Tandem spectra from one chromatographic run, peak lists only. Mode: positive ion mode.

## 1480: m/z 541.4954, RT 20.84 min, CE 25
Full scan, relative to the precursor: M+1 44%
Peak m/z  intensity
===================
104.944   195
104.946   195
229.202   229
248.062   226
265.084   220
277.726   225
278.752   247
288.018   239
321.794   260
339.004   229
413.135   231
424.954   257
541.495   999

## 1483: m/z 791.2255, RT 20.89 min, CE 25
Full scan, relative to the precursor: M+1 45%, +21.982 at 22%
Peak m/z  intensity
===================
111.849   105
121.028   999
213.053   170
319.080   91
352.905   109
421.234   96
562.995   89
789.210   138
791.223   569

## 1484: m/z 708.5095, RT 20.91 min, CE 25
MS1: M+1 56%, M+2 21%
Peak m/z  intensity
===================
157.112   288
270.977   272
308.330   277
371.369   357
449.780   270
551.323   592
552.319   315
578.855   286
596.547   262
607.391   666
663.450   999
664.466   406

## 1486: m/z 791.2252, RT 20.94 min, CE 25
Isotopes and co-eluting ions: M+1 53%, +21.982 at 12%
Peak m/z  intensity
===================
121.028   999
142.004   97
170.203   96
213.054   244
220.791   101
267.331   100
431.734   95
486.594   96
724.631   116
789.219   220
791.224   692

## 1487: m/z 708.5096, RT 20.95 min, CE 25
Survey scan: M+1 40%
Peak m/z  intensity
===================
104.848   212
114.114   229
160.831   229
164.802   213
286.338   206
296.885   238
385.881   206
492.560   230
551.329   334
607.389   514
663.451   999
664.445   324
692.403   223

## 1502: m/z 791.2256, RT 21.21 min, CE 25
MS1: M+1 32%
Peak m/z  intensity
===================
116.004   119
121.028   999
212.897   125
213.053   340
257.011   136
258.984   125
320.871   130
411.210   159
431.742   141
603.948   156
697.187   175
741.800   115
789.198   204
791.225   941

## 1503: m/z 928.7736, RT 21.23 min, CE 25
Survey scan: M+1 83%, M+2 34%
Peak m/z  intensity
===================
123.090   310
192.137   315
243.915   302
287.800   255
333.076   999
390.660   386
455.292   380
494.484   384
583.685   363
677.306   336
706.714   289
867.611   371

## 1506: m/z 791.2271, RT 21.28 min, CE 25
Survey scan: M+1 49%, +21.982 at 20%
Peak m/z  intensity
===================
121.028   999
194.047   96
213.055   241
288.078   114
314.224   108
315.676   113
347.878   88
462.075   112
493.092   97
535.301   97
658.213   93
789.189   135
791.226   622

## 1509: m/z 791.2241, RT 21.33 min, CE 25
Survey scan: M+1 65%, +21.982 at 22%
Peak m/z  intensity
===================
100.125   78
121.028   999
145.011   88
155.868   79
164.888   87
175.785   74
192.852   72
213.054   284
396.218   80
402.444   79
697.175   123
711.771   80
789.206   150
791.223   719

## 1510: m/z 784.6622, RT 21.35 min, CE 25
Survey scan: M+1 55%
Peak m/z  intensity
===================
101.860   678
163.045   619
230.288   645
261.308   699
343.843   748
487.952   829
782.850   999

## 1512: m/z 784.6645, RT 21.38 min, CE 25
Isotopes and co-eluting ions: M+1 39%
Peak m/z  intensity
===================
111.022   314
112.911   342
145.940   375
210.099   381
235.821   366
359.736   387
365.034   417
398.871   404
441.897   397
543.999   401
677.762   365
685.953   440
737.607   417
782.850   999

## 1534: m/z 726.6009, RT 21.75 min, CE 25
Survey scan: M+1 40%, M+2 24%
Peak m/z  intensity
===================
102.071   420
133.850   374
153.146   331
166.180   360
276.709   379
325.351   421
363.667   340
406.097   401
442.376   343
450.709   359
459.850   365
620.558   356
674.502   365
726.601   999

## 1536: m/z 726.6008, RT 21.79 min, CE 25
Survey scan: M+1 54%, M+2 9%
Peak m/z  intensity
===================
126.171   379
134.946   294
322.657   274
414.750   329
457.295   322
605.077   330
726.603   999

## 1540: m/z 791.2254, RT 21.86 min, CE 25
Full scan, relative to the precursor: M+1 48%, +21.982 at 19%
Peak m/z  intensity
===================
121.028   999
122.128   81
213.054   273
254.041   86
299.243   81
300.803   89
420.425   87
480.197   105
505.568   72
697.183   138
712.327   76
756.902   87
789.211   106
791.224   738

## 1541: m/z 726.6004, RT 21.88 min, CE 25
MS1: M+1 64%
Peak m/z  intensity
===================
253.237   840
258.290   699
258.831   880
358.135   762
373.449   764
609.795   999
638.182   838
646.805   852

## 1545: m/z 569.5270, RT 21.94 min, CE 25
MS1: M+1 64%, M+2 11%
Peak m/z  intensity
===================
121.099   60
135.115   64
149.132   94
154.946   43
163.149   53
217.195   160
278.861   47
341.319   100
408.454   49
474.386   48
513.072   56
569.528   999

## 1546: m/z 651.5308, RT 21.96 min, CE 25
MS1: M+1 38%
Peak m/z  intensity
===================
119.077   45
128.040   47
212.200   45
429.839   42
490.986   47
507.414   159
591.509   180
592.512   96
651.530   999

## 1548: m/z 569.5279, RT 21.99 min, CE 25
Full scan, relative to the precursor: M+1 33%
Peak m/z  intensity
===================
109.102   54
135.117   61
149.131   101
215.181   67
217.194   171
259.112   54
324.858   58
500.916   63
569.528   999

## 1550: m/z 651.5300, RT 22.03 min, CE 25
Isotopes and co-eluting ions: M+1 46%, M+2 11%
Peak m/z  intensity
===================
112.063   45
148.980   42
262.769   50
268.080   51
295.084   53
328.149   52
507.415   145
508.423   61
517.210   61
591.507   153
651.530   999

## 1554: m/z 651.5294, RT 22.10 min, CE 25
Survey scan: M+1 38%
Peak m/z  intensity
===================
283.010   92
507.414   308
555.153   99
606.950   114
651.532   999

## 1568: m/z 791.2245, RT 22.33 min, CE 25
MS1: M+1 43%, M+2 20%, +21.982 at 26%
Peak m/z  intensity
===================
121.028   999
213.054   273
224.917   59
409.068   62
409.108   76
789.212   166
789.614   144
791.223   639

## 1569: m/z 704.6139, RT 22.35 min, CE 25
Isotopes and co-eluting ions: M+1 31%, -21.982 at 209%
Peak m/z  intensity
===================
114.095   71
394.874   96
704.618   999

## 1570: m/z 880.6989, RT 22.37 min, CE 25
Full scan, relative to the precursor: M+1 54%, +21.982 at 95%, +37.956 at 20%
Peak m/z  intensity
===================
139.038   791
233.183   872
273.304   888
287.844   823
292.285   905
306.278   857
311.200   907
333.678   999
530.634   783
609.197   838

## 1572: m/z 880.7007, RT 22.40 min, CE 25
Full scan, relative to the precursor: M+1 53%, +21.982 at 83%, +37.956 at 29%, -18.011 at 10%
Peak m/z  intensity
===================
118.899   402
219.177   509
225.055   419
337.737   439
362.964   398
510.556   454
631.012   430
639.770   423
702.216   383
878.705   999

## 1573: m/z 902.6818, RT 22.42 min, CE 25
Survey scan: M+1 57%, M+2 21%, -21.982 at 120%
Peak m/z  intensity
===================
121.050   45
168.142   47
225.043   51
513.570   51
521.370   57
524.056   51
559.289   50
585.307   49
652.908   49
902.680   999

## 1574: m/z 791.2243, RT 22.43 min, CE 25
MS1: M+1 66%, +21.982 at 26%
Peak m/z  intensity
===================
121.028   999
126.158   68
182.221   71
213.053   309
214.955   67
226.214   73
407.378   67
612.966   65
697.184   100
721.442   70
735.993   72
789.212   140
789.617   559
791.222   704

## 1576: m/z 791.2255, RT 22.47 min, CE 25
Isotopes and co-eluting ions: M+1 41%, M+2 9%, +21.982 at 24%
Peak m/z  intensity
===================
121.028   999
213.053   310
239.057   69
314.753   82
606.093   72
611.239   88
671.198   92
697.177   179
718.031   82
754.597   91
773.144   67
789.209   176
789.617   565
791.223   681

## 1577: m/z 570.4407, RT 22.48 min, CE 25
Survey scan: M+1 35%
Peak m/z  intensity
===================
113.029   29
139.069   31
188.986   26
193.229   31
244.257   29
245.869   31
294.091   31
364.276   128
491.703   31
531.155   32
570.442   999

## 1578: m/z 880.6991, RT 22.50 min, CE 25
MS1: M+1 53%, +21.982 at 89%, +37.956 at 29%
Peak m/z  intensity
===================
104.990   141
165.148   128
165.922   145
183.163   150
208.949   128
354.781   146
527.714   172
554.562   136
583.660   165
586.468   125
706.099   141
878.703   999
880.711   198

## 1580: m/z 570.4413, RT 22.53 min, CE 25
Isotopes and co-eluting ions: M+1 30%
Peak m/z  intensity
===================
138.942   37
194.068   41
227.838   33
240.915   38
306.668   51
364.274   140
463.539   46
570.442   999

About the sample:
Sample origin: Hevea spruceana
MS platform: Thermo LTQ XL
Study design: Latex lipidomes of six Hevea species and varieties were compared to find lipid differences that may underlie latex properties. H. brasiliensis was compared with related Hevea species, using three biological replicates per sample.
Sample: material: latex; method: positive mode, reversed phase C18; chromatography: Reversed phase; CERI L-column3 C18 Metal-Free column (100 x 2mm, 2µm); species: H. spruceana
Data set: Comprehensive lipidomic analysis of six Hevea species and varieties related to latex biosynthesis
Accession: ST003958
